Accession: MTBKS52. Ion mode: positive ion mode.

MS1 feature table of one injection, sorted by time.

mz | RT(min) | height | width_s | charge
664.658 | 14.22 | 1.4e1 | 7 | -
282.906 | 14.22 | 1.3e1 | 6 | -
536.543 | 14.23 | 1.9e1 | 5 | -
111.522 | 14.25 | 8.7e1 | 54 | -
158.959 | 14.25 | 2.9e1 | 3 | -
490.427 | 14.25 | 2.2e1 | 3 | -
153.968 | 14.25 | 2.0e1 | 3 | -
108.021 | 14.25 | 1.8e1 | 3 | -
712.457 | 14.26 | 2.9e1 | 5 | -
114.015 | 14.27 | 1.7e1 | 9 | -
146.978 | 14.27 | 7.1e0 | 3 | -
140.960 | 14.27 | 2.3e1 | 4 | -
384.684 | 14.27 | 1.6e1 | 5 | -
531.407 | 14.28 | 7.6e1 | 7 | -
145.954 | 14.28 | 2.7e1 | 4 | -
711.486 | 14.29 | 6.0e1 | 4 | -
510.480 | 14.29 | 2.1e1 | 4 | -
493.439 | 14.29 | 1.7e1 | 4 | -
100.021 | 14.29 | 1.3e1 | 6 | -
642.557 | 14.29 | 9.1e0 | 3 | -
139.994 | 14.30 | 7.7e1 | 3 | -
498.508 | 14.30 | 2.7e1 | 5 | -
606.593 | 14.30 | 2.2e1 | 4 | -
634.382 | 14.31 | 1.6e1 | 4 | -
686.630 | 14.31 | 9.1e0 | 4 | -
601.416 | 14.32 | 8.1e0 | 4 | -
672.372 | 14.33 | 1.0e1 | 5 | -
514.539 | 14.33 | 9.0e0 | 5 | -
113.018 | 14.34 | 5.1e1 | 12 | -
514.463 | 14.34 | 9.8e0 | 4 | -
143.964 | 14.35 | 8.5e1 | 3 | -
144.986 | 14.35 | 2.9e1 | 7 | -
634.597 | 14.35 | 2.0e1 | 4 | -
100.007 | 14.35 | 1.8e1 | 3 | -
101.072 | 14.37 | 4.5e1 | 14 | -
658.625 | 14.37 | 1.2e1 | 5 | -
494.479 | 14.38 | 3.8e1 | 6 | -
482.475 | 14.38 | 3.3e1 | 4 | -
614.541 | 14.38 | 1.6e1 | 3 | -
692.663 | 14.38 | 8.5e0 | 3 | -
110.522 | 14.39 | 1.4e1 | 5 | -
590.573 | 14.40 | 2.3e1 | 4 | -
637.626 | 14.40 | 1.0e1 | 4 | -
245.888 | 14.41 | 1.9e1 | 5 | -
114.013 | 14.42 | 1.5e1 | 5 | -
575.511 | 14.42 | 9.1e0 | 2 | -
516.449 | 14.43 | 2.6e1 | 5 | -
114.018 | 14.43 | 1.3e1 | 4 | -
145.958 | 14.44 | 3.0e1 | 11 | -
185.980 | 14.44 | 1.8e1 | 4 | -
581.554 | 14.45 | 1.3e1 | 5 | -
113.016 | 14.46 | 6.4e1 | 5 | -
548.526 | 14.46 | 2.9e1 | 4 | -
113.965 | 14.48 | 1.9e1 | 6 | -
440.414 | 14.48 | 1.5e1 | 7 | -
652.712 | 14.48 | 9.1e0 | 3 | -
504.465 | 14.49 | 3.3e1 | 6 | -
588.536 | 14.49 | 1.9e1 | 6 | -
146.984 | 14.49 | 1.7e1 | 6 | -
568.580 | 14.49 | 3.0e1 | 8 | -
490.432 | 14.49 | 2.4e1 | 3 | -
113.516 | 14.49 | 9.1e0 | 10 | -
112.519 | 14.50 | 4.8e1 | 10 | -
158.966 | 14.50 | 3.5e1 | 7 | -
478.437 | 14.50 | 3.4e1 | 4 | -
142.995 | 14.50 | 3.2e1 | 5 | -
593.565 | 14.50 | 1.8e1 | 6 | -
578.536 | 14.51 | 2.9e1 | 3 | -
590.569 | 14.51 | 2.7e1 | 3 | -
647.700 | 14.51 | 1.2e1 | 6 | -
611.567 | 14.51 | 1.1e1 | 4 | -
532.472 | 14.52 | 2.9e1 | 6 | -
100.013 | 14.53 | 2.4e1 | 12 | -
143.966 | 14.54 | 6.2e1 | 6 | -
534.499 | 14.54 | 4.0e1 | 4 | -
573.490 | 14.55 | 1.4e1 | 4 | -
575.413 | 14.55 | 1.0e1 | 3 | -
140.998 | 14.56 | 5.7e1 | 5 | -
636.668 | 14.57 | 2.8e1 | 5 | -
111.525 | 14.58 | 7.1e1 | 6 | -
508.478 | 14.58 | 5.5e1 | 4 | -
525.518 | 14.58 | 1.6e1 | 9 | -
636.642 | 14.59 | 2.6e1 | 5 | -
245.882 | 14.59 | 2.0e1 | 4 | -
143.961 | 14.60 | 7.6e1 | 7 | -
551.572 | 14.60 | 2.4e1 | 2 | -
165.988 | 14.60 | 1.7e1 | 5 | -
493.475 | 14.60 | 1.5e1 | 5 | -
113.515 | 14.60 | 1.1e1 | 3 | -
592.584 | 14.60 | 4.7e1 | 3 | -
494.461 | 14.60 | 4.6e1 | 3 | -
603.553 | 14.60 | 1.6e1 | 6 | -
115.965 | 14.60 | 7.2e0 | 4 | -
632.601 | 14.61 | 2.2e1 | 4 | -
672.623 | 14.61 | 1.8e1 | 6 | -
522.510 | 14.62 | 5.0e1 | 5 | -
186.978 | 14.63 | 7.3e1 | 3 | -
622.604 | 14.63 | 3.4e1 | 5 | -
620.612 | 14.64 | 3.7e1 | 6 | -
650.633 | 14.64 | 2.6e1 | 3 | -
521.519 | 14.64 | 2.1e1 | 3 | -
100.007 | 14.64 | 1.4e1 | 5 | -
450.398 | 14.64 | 1.2e1 | 5 | -
111.521 | 14.65 | 8.0e1 | 11 | -
538.522 | 14.65 | 4.6e1 | 6 | -
659.663 | 14.65 | 1.0e1 | 6 | -
536.498 | 14.66 | 3.4e1 | 5 | -
470.469 | 14.66 | 2.6e1 | 3 | -
399.310 | 14.66 | 1.4e1 | 4 | -
560.511 | 14.67 | 3.6e1 | 3 | -
676.683 | 14.67 | 1.7e1 | 6 | -
482.472 | 14.68 | 5.1e1 | 7 | -
596.585 | 14.68 | 2.9e1 | 6 | -
567.561 | 14.68 | 2.3e1 | 5 | -
659.357 | 14.69 | 1.5e1 | 4 | -
146.984 | 14.69 | 1.4e1 | 3 | -
548.536 | 14.70 | 4.2e1 | 5 | -
541.552 | 14.70 | 2.6e1 | 4 | -
508.491 | 14.71 | 6.0e1 | 4 | -
112.522 | 14.71 | 4.5e1 | 4 | -
616.549 | 14.71 | 3.6e1 | 6 | -
579.590 | 14.71 | 2.5e1 | 4 | -
562.534 | 14.72 | 5.0e1 | 7 | -
570.591 | 14.72 | 2.9e1 | 4 | -
154.964 | 14.73 | 2.0e1 | 6 | -
100.013 | 14.73 | 2.0e1 | 5 | -
506.471 | 14.74 | 4.8e1 | 4 | -
520.491 | 14.75 | 6.1e1 | 4 | -
607.591 | 14.75 | 2.3e1 | 6 | -
505.448 | 14.75 | 1.6e1 | 6 | -
678.645 | 14.75 | 1.4e1 | 3 | -
100.513 | 14.76 | 6.8e1 | 3 | -
464.435 | 14.76 | 1.9e1 | 7 | -
631.596 | 14.76 | 1.7e1 | 5 | -
141.971 | 14.77 | 7.8e1 | 7 | -
534.500 | 14.77 | 7.0e1 | 6 | -
142.991 | 14.79 | 3.0e1 | 5 | -
110.022 | 14.80 | 6.3e1 | 8 | -
650.657 | 14.80 | 3.7e1 | 6 | -
593.576 | 14.80 | 2.6e1 | 5 | -
111.522 | 14.81 | 9.1e1 | 4 | -
145.956 | 14.81 | 3.4e1 | 8 | -
641.584 | 14.81 | 1.5e1 | 5 | -
564.560 | 14.82 | 6.7e1 | 3 | -
538.531 | 14.82 | 5.6e1 | 3 | -
140.996 | 14.82 | 5.2e1 | 8 | -
569.596 | 14.82 | 2.8e1 | 7 | -
589.603 | 14.82 | 2.0e1 | 3 | -
508.482 | 14.83 | 6.8e1 | 3 | -
506.469 | 14.83 | 6.0e1 | 8 | -
399.305 | 14.83 | 2.2e1 | 4 | -
688.657 | 14.83 | 2.1e1 | 4 | -
501.397 | 14.83 | 9.4e0 | 4 | -
496.484 | 14.84 | 7.4e1 | 7 | -
604.580 | 14.84 | 5.6e1 | 5 | -
512.505 | 14.84 | 3.8e1 | 3 | -
542.445 | 14.84 | 1.9e1 | 7 | -
115.970 | 14.84 | 1.1e1 | 4 | -
582.602 | 14.85 | 5.5e1 | 3 | -
100.008 | 14.85 | 1.9e1 | 3 | -
113.017 | 14.86 | 6.8e1 | 11 | -
524.515 | 14.86 | 6.3e1 | 8 | -
617.620 | 14.86 | 1.7e1 | 6 | -
146.974 | 14.86 | 1.2e1 | 4 | -
552.552 | 14.87 | 7.6e1 | 8 | -
284.910 | 14.87 | 6.3e1 | 4 | -
583.586 | 14.87 | 2.4e1 | 4 | -
621.601 | 14.87 | 2.2e1 | 5 | -
256.908 | 14.87 | 1.4e1 | 4 | -
341.270 | 14.87 | 1.3e1 | 4 | -
534.509 | 14.88 | 7.6e1 | 3 | -
140.991 | 14.88 | 4.5e1 | 7 | -
224.985 | 14.88 | 2.8e1 | 4 | -
196.005 | 14.88 | 1.5e1 | 3 | -
165.989 | 14.88 | 1.5e1 | 7 | -
510.509 | 14.90 | 7.6e1 | 4 | -
562.529 | 14.90 | 6.9e1 | 4 | -
482.470 | 14.90 | 6.3e1 | 4 | -
546.502 | 14.90 | 6.2e1 | 3 | -
142.995 | 14.92 | 4.1e1 | 5 | -
369.277 | 14.92 | 1.3e1 | 5 | -
154.974 | 14.93 | 3.0e1 | 6 | -
660.656 | 14.93 | 3.9e1 | 3 | -
578.563 | 14.94 | 7.2e1 | 7 | -
144.987 | 14.94 | 5.5e1 | 3 | -
113.963 | 14.94 | 2.8e1 | 7 | -
188.984 | 14.94 | 2.1e1 | 8 | -
500.482 | 14.94 | 1.6e1 | 3 | -
652.686 | 14.95 | 2.7e1 | 4 | -
101.012 | 14.95 | 1.9e1 | 9 | -
450.401 | 14.95 | 1.9e1 | 6 | -
101.502 | 14.95 | 1.6e1 | 6 | -
618.608 | 14.96 | 6.2e1 | 8 | -
494.456 | 14.96 | 6.0e1 | 6 | -
659.696 | 14.97 | 1.4e1 | 4 | -
103.960 | 14.97 | 1.1e1 | 5 | -
508.490 | 14.98 | 8.6e1 | 8 | -
101.075 | 14.98 | 7.3e1 | 6 | -
622.597 | 14.98 | 4.9e1 | 6 | -
517.442 | 14.98 | 1.3e1 | 4 | -
580.580 | 14.98 | 7.1e1 | 4 | -
574.523 | 14.98 | 6.1e1 | 6 | -
510.501 | 14.99 | 8.1e1 | 4 | -
646.619 | 14.99 | 5.3e1 | 3 | -
663.686 | 14.99 | 3.3e1 | 5 | -
115.968 | 14.99 | 2.1e1 | 7 | -
113.522 | 14.99 | 1.8e1 | 5 | -
145.957 | 15.00 | 5.1e1 | 9 | -
660.624 | 15.00 | 4.1e1 | 3 | -
548.523 | 15.01 | 8.2e1 | 11 | -
520.473 | 15.01 | 7.4e1 | 6 | -
561.544 | 15.01 | 2.7e1 | 4 | -
639.647 | 15.01 | 2.4e1 | 3 | -
482.472 | 15.02 | 7.0e1 | 5 | -
636.610 | 15.02 | 5.1e1 | 5 | -
637.621 | 15.02 | 4.2e1 | 5 | -
651.669 | 15.02 | 2.6e1 | 5 | -
716.669 | 15.02 | 2.0e1 | 5 | -
458.460 | 15.02 | 1.9e1 | 3 | -
687.650 | 15.03 | 2.0e1 | 5 | -
115.962 | 15.03 | 1.8e1 | 7 | -
125.971 | 15.03 | 1.0e1 | 4 | -
145.963 | 15.04 | 6.1e1 | 4 | -
570.517 | 15.04 | 4.2e1 | 4 | -
591.545 | 15.04 | 3.2e1 | 4 | -
694.637 | 15.04 | 1.6e1 | 3 | -
509.504 | 15.04 | 3.6e1 | 5 | -
111.281 | 15.04 | 1.7e1 | 4 | -
592.586 | 15.05 | 8.1e1 | 4 | -
568.580 | 15.05 | 6.3e1 | 6 | -
313.908 | 15.05 | 4.3e1 | 7 | -
712.677 | 15.05 | 2.6e1 | 4 | -
513.500 | 15.05 | 2.4e1 | 4 | -
442.433 | 15.05 | 2.0e1 | 2 | -
113.968 | 15.06 | 3.6e1 | 5 | -
604.599 | 15.07 | 6.4e1 | 4 | -
564.553 | 15.08 | 8.1e1 | 7 | -
632.599 | 15.08 | 6.4e1 | 6 | -
110.523 | 15.09 | 2.0e1 | 4 | -
630.595 | 15.09 | 5.4e1 | 3 | -
594.592 | 15.10 | 8.6e1 | 9 | -
618.593 | 15.10 | 6.9e1 | 10 | -
115.973 | 15.10 | 3.5e1 | 4 | -
680.695 | 15.11 | 3.7e1 | 5 | -
103.960 | 15.12 | 2.2e1 | 6 | -
706.689 | 15.12 | 2.0e1 | 4 | -
532.483 | 15.13 | 7.1e1 | 5 | -
509.485 | 15.13 | 4.3e1 | 4 | -
688.659 | 15.13 | 3.9e1 | 3 | -
101.512 | 15.13 | 3.6e1 | 5 | -
113.963 | 15.13 | 3.6e1 | 7 | -
606.607 | 15.14 | 9.1e1 | 7 | -
144.984 | 15.14 | 7.4e1 | 5 | -
146.997 | 15.14 | 2.1e1 | 4 | -
100.013 | 15.15 | 6.6e1 | 21 | -
614.553 | 15.15 | 5.2e1 | 4 | -
142.993 | 15.15 | 4.1e1 | 3 | -
111.278 | 15.15 | 2.3e1 | 14 | -
498.499 | 15.15 | 6.6e1 | 6 | -
661.660 | 15.15 | 3.3e1 | 4 | -
540.544 | 15.16 | 8.3e1 | 4 | -
530.499 | 15.16 | 4.1e1 | 3 | -
603.552 | 15.16 | 3.0e1 | 5 | -
656.695 | 15.16 | 1.7e1 | 4 | -
588.564 | 15.17 | 7.1e1 | 3 | -
720.653 | 15.17 | 2.3e1 | 4 | -
469.460 | 15.17 | 2.1e1 | 4 | -
646.636 | 15.18 | 5.6e1 | 3 | -
245.886 | 15.18 | 2.2e1 | 5 | -
512.504 | 15.20 | 7.0e1 | 5 | -
575.520 | 15.20 | 4.8e1 | 6 | -
700.685 | 15.20 | 3.3e1 | 3 | -
497.486 | 15.20 | 4.9e1 | 5 | -
504.448 | 15.20 | 3.8e1 | 4 | -
540.558 | 15.21 | 9.0e1 | 5 | -
185.984 | 15.21 | 2.9e1 | 3 | -
484.482 | 15.22 | 6.4e1 | 4 | -
686.630 | 15.22 | 4.8e1 | 7 | -
114.016 | 15.22 | 3.9e1 | 9 | -
633.586 | 15.22 | 3.4e1 | 4 | -
583.576 | 15.22 | 3.2e1 | 4 | -
471.326 | 15.23 | 5.1e1 | 6 | -
158.964 | 15.23 | 3.7e1 | 4 | -
512.513 | 15.24 | 8.3e1 | 5 | 1
624.628 | 15.24 | 8.1e1 | 6 | -
563.544 | 15.24 | 6.4e1 | 6 | -
565.543 | 15.24 | 6.2e1 | 4 | -
284.905 | 15.24 | 5.5e1 | 5 | -
546.505 | 15.25 | 8.1e1 | 3 | -
494.466 | 15.25 | 7.4e1 | 4 | -
579.560 | 15.25 | 6.7e1 | 6 | -
525.514 | 15.25 | 6.0e1 | 5 | -
637.631 | 15.25 | 4.0e1 | 3 | -
113.971 | 15.26 | 3.4e1 | 6 | -
569.579 | 15.26 | 3.6e1 | 6 | -
154.970 | 15.26 | 3.2e1 | 5 | -
639.678 | 15.26 | 3.1e1 | 5 | -
568.590 | 15.28 | 7.4e1 | 3 | -
658.643 | 15.28 | 5.8e1 | 7 | -
490.445 | 15.28 | 2.6e1 | 7 | -
101.510 | 15.29 | 4.1e1 | 4 | -
624.654 | 15.30 | 7.1e1 | 4 | -
586.536 | 15.30 | 6.0e1 | 6 | -
644.601 | 15.31 | 5.7e1 | 4 | -
492.465 | 15.31 | 5.3e1 | 4 | -
470.474 | 15.31 | 5.3e1 | 3 | -
559.365 | 15.31 | 2.2e1 | 5 | -
304.888 | 15.31 | 2.1e1 | 5 | -
871.541 | 15.31 | 1.3e1 | 4 | -
468.452 | 15.31 | 5.3e1 | 4 | -
567.573 | 15.32 | 6.5e1 | 2 | -
605.588 | 15.32 | 5.0e1 | 6 | -
413.273 | 15.32 | 2.2e1 | 4 | -
185.987 | 15.33 | 2.6e1 | 4 | -
505.433 | 15.33 | 2.1e1 | 6 | -
691.656 | 15.33 | 1.6e1 | 4 | -
634.643 | 15.35 | 9.0e1 | 3 | -
523.484 | 15.35 | 4.9e1 | 3 | -
674.672 | 15.36 | 5.9e1 | 8 | -
558.493 | 15.36 | 5.6e1 | 4 | -
547.481 | 15.36 | 4.3e1 | 3 | -
142.998 | 15.36 | 3.5e1 | 3 | -
158.970 | 15.36 | 3.5e1 | 5 | -
563.541 | 15.37 | 6.1e1 | 4 | -
468.465 | 15.37 | 4.7e1 | 3 | -
110.517 | 15.37 | 2.1e1 | 3 | -
702.675 | 15.38 | 4.8e1 | 5 | -
525.529 | 15.40 | 7.0e1 | 4 | -
650.684 | 15.40 | 6.6e1 | 4 | -
674.655 | 15.40 | 6.5e1 | 9 | -
718.708 | 15.40 | 2.6e1 | 3 | -
101.007 | 15.40 | 2.3e1 | 3 | -
662.670 | 15.41 | 7.3e1 | 6 | -
710.653 | 15.41 | 2.4e1 | 3 | -
762.736 | 15.41 | 2.1e1 | 4 | -
736.664 | 15.42 | 1.6e1 | 3 | -
430.421 | 15.42 | 1.4e1 | 4 | -
140.999 | 15.43 | 8.7e1 | 3 | -
532.487 | 15.43 | 7.5e1 | 9 | -
658.625 | 15.43 | 6.4e1 | 11 | -
678.749 | 15.43 | 2.2e1 | 3 | -
514.528 | 15.44 | 3.6e1 | 6 | -
535.506 | 15.45 | 5.6e1 | 6 | -
100.015 | 15.45 | 5.5e1 | 16 | -
680.690 | 15.45 | 5.3e1 | 5 | -
547.508 | 15.45 | 3.8e1 | 3 | -
101.013 | 15.45 | 3.7e1 | 9 | -
158.960 | 15.45 | 2.9e1 | 5 | -
521.473 | 15.46 | 3.5e1 | 3 | -
482.461 | 15.47 | 6.3e1 | 3 | -
589.530 | 15.47 | 5.8e1 | 5 | -
110.522 | 15.49 | 1.8e1 | 5 | -
490.437 | 15.50 | 2.6e1 | 6 | -
520.474 | 15.52 | 7.4e1 | 5 | -
158.968 | 15.53 | 4.3e1 | 7 | -
692.686 | 15.53 | 5.1e1 | 5 | -
626.536 | 15.53 | 2.7e1 | 6 | -
512.521 | 15.54 | 8.9e1 | 4 | -
674.667 | 15.54 | 6.5e1 | 4 | -
609.609 | 15.54 | 6.5e1 | 4 | -
513.494 | 15.54 | 3.0e1 | 4 | -
114.018 | 15.54 | 2.4e1 | 7 | -
662.656 | 15.55 | 9.0e1 | 10 | -
506.471 | 15.55 | 7.4e1 | 9 | -
605.602 | 15.55 | 7.3e1 | 3 | -
145.958 | 15.55 | 5.3e1 | 8 | -
677.685 | 15.56 | 3.8e1 | 3 | -
427.308 | 15.56 | 3.5e1 | 5 | -
567.551 | 15.57 | 6.8e1 | 3 | -
500.506 | 15.57 | 4.1e1 | 9 | -
658.616 | 15.58 | 6.6e1 | 7 | -
637.641 | 15.58 | 5.9e1 | 7 | -
624.631 | 15.58 | 8.9e1 | 8 | -
631.616 | 15.58 | 4.6e1 | 5 | -
551.539 | 15.59 | 8.6e1 | 4 | -
498.506 | 15.60 | 8.9e1 | 10 | -
652.656 | 15.60 | 5.8e1 | 3 | -
563.526 | 15.61 | 7.0e1 | 5 | -
532.485 | 15.62 | 8.3e1 | 7 | -
617.579 | 15.62 | 6.9e1 | 5 | -
691.710 | 15.62 | 3.8e1 | 6 | -
629.591 | 15.62 | 3.3e1 | 5 | -
748.749 | 15.62 | 2.0e1 | 5 | -
113.967 | 15.63 | 2.3e1 | 15 | -
113.017 | 15.64 | 7.8e1 | 17 | -
530.474 | 15.64 | 4.1e1 | 6 | -
679.667 | 15.64 | 3.0e1 | 6 | -
565.552 | 15.65 | 9.1e1 | 6 | -
637.659 | 15.65 | 6.7e1 | 5 | -
101.513 | 15.65 | 2.6e1 | 8 | -
644.614 | 15.66 | 7.2e1 | 2 | -
586.527 | 15.67 | 8.3e1 | 7 | -
691.687 | 15.67 | 3.5e1 | 7 | -
619.576 | 15.68 | 6.0e1 | 4 | -
778.553 | 15.68 | 3.1e1 | 4 | -
672.635 | 15.69 | 6.7e1 | 8 | -
642.595 | 15.69 | 6.2e1 | 6 | -
595.592 | 15.69 | 7.2e1 | 4 | -
146.981 | 15.70 | 4.2e1 | 6 | -
640.655 | 15.70 | 3.6e1 | 4 | -
